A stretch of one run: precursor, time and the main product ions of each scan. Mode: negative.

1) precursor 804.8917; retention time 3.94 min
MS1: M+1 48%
peak_mz = [89.022, 162.953, 164.954, 217.011, 218.019, 290.942, 292.946, 344.991, 418.927, 420.925, 421.935, 548.892, 548.906, 560.235]
relInt = [109, 54, 109, 631, 54, 109, 163, 109, 283, 999, 109, 109, 109, 163]

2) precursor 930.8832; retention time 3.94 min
peak_mz = [217.007, 218.006, 290.927, 344.993, 346.985, 418.898, 418.927, 419.937, 420.910, 472.981, 546.926, 600.977, 660.797, 674.908]
relInt = [352, 64, 128, 64, 64, 64, 384, 64, 128, 256, 999, 192, 128, 643]

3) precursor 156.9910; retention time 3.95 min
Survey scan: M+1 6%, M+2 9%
peak_mz = [59.016]
relInt = [999]

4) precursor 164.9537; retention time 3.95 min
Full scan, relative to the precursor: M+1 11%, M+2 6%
peak_mz = [41.000, 43.020, 59.013, 89.025, 91.026]
relInt = [23, 186, 999, 417, 23]

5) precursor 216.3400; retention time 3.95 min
peak_mz = [41.002, 43.018, 89.023]
relInt = [16, 147, 999]

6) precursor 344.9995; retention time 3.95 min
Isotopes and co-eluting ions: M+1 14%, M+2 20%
peak_mz = [89.023]
relInt = [999]

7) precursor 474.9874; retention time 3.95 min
peak_mz = [89.023, 90.029, 91.029, 162.962, 217.014, 219.014]
relInt = [999, 37, 28, 19, 302, 200]

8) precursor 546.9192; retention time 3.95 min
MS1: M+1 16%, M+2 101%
peak_mz = [89.021, 162.959, 208.975, 217.003, 217.030, 219.003, 219.020, 290.940, 320.942]
relInt = [683, 446, 49, 999, 48, 99, 49, 49, 99]

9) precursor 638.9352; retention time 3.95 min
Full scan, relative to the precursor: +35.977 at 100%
peak_mz = [89.030, 162.959, 172.992, 187.000, 217.016, 307.035, 314.984]
relInt = [144, 94, 23, 94, 999, 23, 23]

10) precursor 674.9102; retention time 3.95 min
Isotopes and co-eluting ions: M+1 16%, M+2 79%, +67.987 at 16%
peak_mz = [89.025, 162.953, 187.000, 217.014, 218.999, 290.937, 291.047, 314.979, 329.015, 364.870, 404.834, 418.907, 418.941]
relInt = [99, 658, 33, 999, 33, 99, 33, 33, 33, 33, 33, 33, 66]

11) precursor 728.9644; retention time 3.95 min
peak_mz = [89.031, 162.957, 217.014, 218.013, 277.029, 306.850, 320.952, 344.994, 358.898, 374.795, 388.921, 405.013, 458.887, 472.987]
relInt = [91, 61, 999, 61, 30, 30, 30, 201, 30, 30, 61, 30, 61, 151]

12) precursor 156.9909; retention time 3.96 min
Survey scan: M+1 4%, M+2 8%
peak_mz = [59.016]
relInt = [999]

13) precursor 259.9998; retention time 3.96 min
peak_mz = [43.017, 89.026, 132.008]
relInt = [68, 999, 273]

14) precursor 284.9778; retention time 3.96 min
peak_mz = [43.020, 59.014, 89.023]
relInt = [24, 31, 999]

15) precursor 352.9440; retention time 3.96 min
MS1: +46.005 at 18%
peak_mz = [59.014, 89.023, 156.989]
relInt = [999, 99, 162]

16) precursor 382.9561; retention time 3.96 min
peak_mz = [59.015, 89.023, 156.993, 187.004]
relInt = [30, 999, 29, 16]

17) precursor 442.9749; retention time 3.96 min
peak_mz = [89.026, 90.022, 132.946, 162.959, 187.000, 217.014, 218.021, 247.009]
relInt = [999, 12, 12, 30, 24, 257, 12, 30]

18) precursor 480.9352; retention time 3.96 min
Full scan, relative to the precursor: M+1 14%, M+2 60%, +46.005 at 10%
peak_mz = [59.016, 89.022, 90.030, 156.993, 187.000, 201.035]
relInt = [20, 999, 12, 70, 478, 12]

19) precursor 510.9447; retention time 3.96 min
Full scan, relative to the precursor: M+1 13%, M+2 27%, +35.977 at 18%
peak_mz = [43.019, 89.023, 118.930, 132.946, 156.982, 186.998, 201.041, 217.014]
relInt = [15, 999, 15, 22, 15, 251, 15, 668]

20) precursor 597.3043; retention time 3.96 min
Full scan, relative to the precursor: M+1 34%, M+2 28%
peak_mz = [89.022, 152.994, 187.000, 217.014, 222.995, 241.010, 281.243, 315.049, 333.062, 562.250, 595.393, 597.297]
relInt = [372, 127, 127, 646, 42, 85, 85, 85, 42, 42, 42, 999]

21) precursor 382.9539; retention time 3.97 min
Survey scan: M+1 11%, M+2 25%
peak_mz = [59.014, 89.023, 187.002]
relInt = [67, 999, 36]

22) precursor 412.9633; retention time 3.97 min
peak_mz = [59.013, 89.023, 118.933, 187.000, 217.012]
relInt = [11, 999, 15, 19, 97]

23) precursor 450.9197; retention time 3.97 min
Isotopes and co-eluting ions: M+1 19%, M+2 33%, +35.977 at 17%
peak_mz = [59.013, 89.025, 156.991, 217.003]
relInt = [644, 143, 999, 13]

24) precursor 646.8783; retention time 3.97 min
peak_mz = [59.014, 89.022, 156.989, 164.952, 171.018, 186.998, 217.007, 218.006, 254.093, 254.965, 308.904, 322.732, 352.944, 609.294]
relInt = [72, 33, 999, 11, 11, 64, 114, 11, 11, 145, 11, 11, 128, 22]

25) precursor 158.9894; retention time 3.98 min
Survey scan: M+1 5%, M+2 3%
peak_mz = [59.014, 61.015]
relInt = [999, 53]

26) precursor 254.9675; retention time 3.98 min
peak_mz = [59.014]
relInt = [999]

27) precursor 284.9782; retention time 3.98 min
peak_mz = [43.018, 59.016, 89.023]
relInt = [39, 69, 999]

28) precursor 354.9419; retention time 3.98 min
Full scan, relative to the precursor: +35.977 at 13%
peak_mz = [59.014, 61.015, 108.899, 156.991, 158.987]
relInt = [999, 11, 11, 68, 27]

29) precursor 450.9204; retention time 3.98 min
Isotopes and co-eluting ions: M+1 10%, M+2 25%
peak_mz = [59.014, 156.993, 157.994]
relInt = [766, 999, 16]

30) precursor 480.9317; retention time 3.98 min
peak_mz = [59.014, 89.025, 156.989, 187.000]
relInt = [57, 999, 198, 372]

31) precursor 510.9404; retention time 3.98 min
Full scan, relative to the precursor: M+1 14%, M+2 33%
peak_mz = [59.010, 89.022, 90.029, 132.941, 156.996, 187.004, 217.016, 218.015]
relInt = [16, 999, 16, 24, 40, 427, 633, 24]

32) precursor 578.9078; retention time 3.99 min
peak_mz = [59.015, 89.023, 110.896, 156.989, 187.000, 188.002, 254.960, 284.976]
relInt = [30, 555, 15, 331, 999, 15, 15, 20]

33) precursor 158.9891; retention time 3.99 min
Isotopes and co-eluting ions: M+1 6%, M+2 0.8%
peak_mz = [58.837, 59.017, 61.021]
relInt = [11, 999, 56]

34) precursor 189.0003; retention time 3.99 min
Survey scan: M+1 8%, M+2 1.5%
peak_mz = [41.003, 43.020, 45.000, 59.019, 74.025, 89.022, 90.023, 91.027]
relInt = [41, 407, 51, 126, 20, 999, 10, 53]

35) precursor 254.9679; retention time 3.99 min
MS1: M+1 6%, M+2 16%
peak_mz = [59.014]
relInt = [999]

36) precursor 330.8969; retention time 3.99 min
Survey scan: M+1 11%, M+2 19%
peak_mz = [41.995, 59.016, 74.024, 85.039, 89.022, 99.058, 100.000, 103.041, 111.055, 113.070, 132.942, 134.947, 187.069, 199.079]
relInt = [42, 999, 126, 126, 42, 42, 42, 42, 42, 168, 168, 632, 168, 126]

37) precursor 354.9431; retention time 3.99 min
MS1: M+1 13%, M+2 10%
peak_mz = [59.013, 61.018, 156.991, 158.987]
relInt = [999, 23, 85, 30]

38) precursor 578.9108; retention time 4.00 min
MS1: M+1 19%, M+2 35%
peak_mz = [59.013, 89.023, 156.991, 158.989, 187.000, 284.981]
relInt = [20, 630, 233, 46, 999, 25]

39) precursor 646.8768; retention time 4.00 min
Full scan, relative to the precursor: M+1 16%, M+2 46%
peak_mz = [59.013, 156.991, 157.998, 254.965, 352.944, 621.304]
relInt = [58, 999, 11, 213, 160, 51]

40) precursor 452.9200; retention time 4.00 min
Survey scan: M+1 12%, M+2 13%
peak_mz = [59.014, 132.942, 156.989, 157.991, 158.987]
relInt = [999, 11, 992, 20, 323]

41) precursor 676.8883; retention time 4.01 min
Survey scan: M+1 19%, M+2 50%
peak_mz = [59.010, 59.015, 89.025, 156.987, 158.990, 187.000, 254.967, 284.976, 352.941, 354.948, 382.953]
relInt = [15, 20, 211, 274, 20, 999, 56, 148, 34, 20, 86]

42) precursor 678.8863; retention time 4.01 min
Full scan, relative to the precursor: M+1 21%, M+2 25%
peak_mz = [89.025, 156.991, 158.994, 187.000, 188.006, 189.000, 254.967, 284.974, 286.982, 322.934, 352.947, 382.950, 384.949, 420.908]
relInt = [212, 139, 25, 999, 25, 205, 25, 93, 41, 41, 25, 41, 69, 33]

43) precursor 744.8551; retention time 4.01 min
peak_mz = [59.016, 156.993, 187.000, 188.998, 254.967, 352.944, 353.940, 450.915]
relInt = [31, 999, 70, 23, 473, 978, 19, 167]

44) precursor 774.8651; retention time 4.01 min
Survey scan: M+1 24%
peak_mz = [89.023, 156.991, 158.987, 187.002, 254.963, 256.968, 284.976, 352.939, 353.935, 354.937, 382.950, 392.874, 450.909, 480.929]
relInt = [161, 356, 28, 999, 69, 42, 324, 194, 28, 55, 540, 42, 42, 452]

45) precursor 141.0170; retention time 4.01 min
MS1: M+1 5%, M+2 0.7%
peak_mz = [59.013]
relInt = [999]

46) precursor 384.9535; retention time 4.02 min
peak_mz = [59.015, 89.023, 90.028, 91.035, 141.016, 187.000, 222.945]
relInt = [15, 999, 25, 20, 15, 20, 15]

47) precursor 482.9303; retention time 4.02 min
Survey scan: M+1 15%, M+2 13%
peak_mz = [43.017, 59.014, 89.023, 90.027, 91.026, 134.938, 156.991, 158.983, 158.999, 187.002, 188.998, 199.069, 222.942, 224.957]
relInt = [12, 29, 999, 23, 12, 18, 56, 18, 23, 377, 135, 18, 18, 40]

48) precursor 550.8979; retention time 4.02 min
peak_mz = [59.013, 89.023, 156.991, 157.996, 158.988, 187.004, 254.971, 256.965]
relInt = [175, 19, 999, 25, 191, 16, 30, 17]

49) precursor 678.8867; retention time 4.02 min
peak_mz = [89.022, 156.986, 158.988, 187.002, 188.996, 254.967, 256.968, 284.978, 286.977, 303.232, 322.931, 382.956, 384.952, 619.281]
relInt = [259, 180, 22, 999, 252, 45, 34, 141, 56, 34, 34, 56, 56, 425]

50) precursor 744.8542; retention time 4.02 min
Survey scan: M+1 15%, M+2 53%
peak_mz = [59.016, 156.991, 157.994, 187.002, 254.971, 352.944, 353.953, 382.956, 450.915, 619.275]
relInt = [45, 999, 12, 36, 323, 898, 18, 12, 195, 12]

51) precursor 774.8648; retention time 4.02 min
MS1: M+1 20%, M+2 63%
peak_mz = [89.023, 156.991, 187.000, 254.967, 256.956, 284.978, 352.941, 353.945, 354.953, 382.956, 392.871, 450.915, 452.910, 480.938]
relInt = [160, 349, 999, 111, 33, 188, 364, 22, 132, 544, 22, 45, 22, 273]

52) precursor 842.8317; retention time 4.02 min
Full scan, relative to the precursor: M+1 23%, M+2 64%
peak_mz = [59.016, 156.991, 157.991, 187.000, 254.965, 284.969, 351.834, 352.941, 353.951, 382.942, 449.514, 450.921, 451.912, 548.896]
relInt = [21, 409, 11, 103, 262, 11, 11, 999, 26, 52, 11, 486, 16, 76]

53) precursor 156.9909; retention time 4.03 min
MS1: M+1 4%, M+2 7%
peak_mz = [59.017]
relInt = [999]

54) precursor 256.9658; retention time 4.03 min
peak_mz = [59.013, 61.018]
relInt = [999, 24]

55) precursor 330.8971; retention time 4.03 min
peak_mz = [59.015, 60.018, 74.022, 84.048, 100.002, 113.070, 113.079, 123.055, 132.944, 134.941, 155.085, 156.994, 185.062, 187.075]
relInt = [999, 29, 29, 57, 57, 86, 86, 57, 86, 269, 86, 29, 143, 115]

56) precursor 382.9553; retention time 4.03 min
peak_mz = [59.013, 89.023, 186.998]
relInt = [19, 999, 17]

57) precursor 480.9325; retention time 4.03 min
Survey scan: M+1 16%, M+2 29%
peak_mz = [59.014, 89.025, 156.989, 187.002]
relInt = [28, 999, 91, 351]

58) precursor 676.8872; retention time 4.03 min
peak_mz = [59.015, 89.023, 152.994, 156.989, 187.002, 241.021, 254.967, 283.259, 284.981, 352.944, 382.956, 419.252, 599.318, 600.323]
relInt = [12, 189, 16, 190, 999, 16, 20, 60, 155, 33, 144, 47, 589, 54]

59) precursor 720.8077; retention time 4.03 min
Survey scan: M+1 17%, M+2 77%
peak_mz = [89.025, 132.946, 156.989, 187.002, 230.924, 231.035, 254.967, 284.976, 320.985, 328.895, 352.941, 382.953, 426.873, 599.314]
relInt = [75, 941, 631, 777, 202, 57, 94, 75, 75, 999, 94, 94, 287, 447]

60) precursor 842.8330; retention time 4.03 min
peak_mz = [59.014, 132.954, 156.993, 254.967, 328.900, 352.947, 353.948, 426.876, 450.924, 451.921, 548.797, 548.896, 599.304, 599.332]
relInt = [27, 11, 387, 198, 49, 999, 11, 11, 491, 15, 15, 86, 15, 11]

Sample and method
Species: Homo sapiens
MS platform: ABI Sciex 6600 TripleTOF
Preparation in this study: Cells washed with PBS, extracted with cold methanol/acetonitrile (1:1), dried, redissolved in acetonitrile/water; HILIC (BEH Amide) with ammonium acetate/hydroxide and acetonitrile gradient; AB Sciex 6600 TripleTOF, positive and negative modes.
This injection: genotype: circLARP2 knockout; strain: PLC/PRF/5 (PLC) hepatocellular carcinoma cell line; material: Cultured cells; chromatography: HILIC; ACQUITY UPLC BEH Amide (100 x 2.1mm,1.7um)
Title: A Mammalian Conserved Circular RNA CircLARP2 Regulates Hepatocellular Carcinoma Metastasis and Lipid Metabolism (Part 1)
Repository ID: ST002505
